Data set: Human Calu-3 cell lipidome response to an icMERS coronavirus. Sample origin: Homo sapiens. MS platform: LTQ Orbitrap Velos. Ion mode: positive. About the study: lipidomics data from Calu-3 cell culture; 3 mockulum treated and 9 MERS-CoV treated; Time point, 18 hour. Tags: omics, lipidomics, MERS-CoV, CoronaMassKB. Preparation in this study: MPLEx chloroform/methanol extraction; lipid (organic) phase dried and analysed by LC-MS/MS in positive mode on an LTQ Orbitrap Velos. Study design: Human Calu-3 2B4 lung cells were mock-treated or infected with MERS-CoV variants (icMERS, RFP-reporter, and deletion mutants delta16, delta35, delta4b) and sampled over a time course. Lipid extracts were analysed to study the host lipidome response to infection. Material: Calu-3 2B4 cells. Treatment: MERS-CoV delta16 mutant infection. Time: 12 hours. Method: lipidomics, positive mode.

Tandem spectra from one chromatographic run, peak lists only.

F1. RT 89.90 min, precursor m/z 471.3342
**5-25%** 267.1996, 270.2325, 271.1974, 287.0824, 309.2156, 325.1751, 330.2115, 331.2498, 339.1878, 365.1380, 375.2925, 387.0435, 389.4171, 414.2213, 429.1738, 436.4037
**above 25% of base peak** 383.3451, 385.9882, 411.2712, 413.3066, 453.3256, 454.3287

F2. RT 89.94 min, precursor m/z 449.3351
**5-25%** 86.0471, 267.2282, 289.2545, 291.2213, 309.2106, 343.2350, 361.3388, 367.3067, 375.3748, 390.0361, 393.3696, 403.3037, 413.3940, 421.4071, 433.3614
**above 25% of base peak** 141.0033, 142.1461, 290.1961, 389.2193, 391.2254, 431.3636, 432.3415

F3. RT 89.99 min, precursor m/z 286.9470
**below 5%** 204.9560, 205.0454, 224.9654, 247.0113, 255.7152
**5-25%** 177.0674
**above 25% of base peak** 104.9920

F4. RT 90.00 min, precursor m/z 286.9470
**below 5%** 135.1648, 169.1620, 244.2321
**5-25%** 129.0934, 159.1905, 177.0552, 187.1589, 205.0556, 213.1364, 224.2201, 227.1432, 231.1871, 241.1265, 243.1568, 244.9125, 250.9945, 259.2752, 271.1482
**above 25% of base peak** 104.9625, 229.0583, 269.2548, 270.1949

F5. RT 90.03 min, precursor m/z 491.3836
**below 5%** 455.4584
**5-25%** 179.0715, 323.4021, 363.4464, 389.4016, 393.4010, 403.4018, 406.1626, 407.1555, 409.1396, 417.6862, 429.4857, 431.4573, 432.4946, 433.3181, 461.0036, 461.7538, 474.3654, 475.9691, 489.3885
**above 25% of base peak** 473.4067, 483.0870
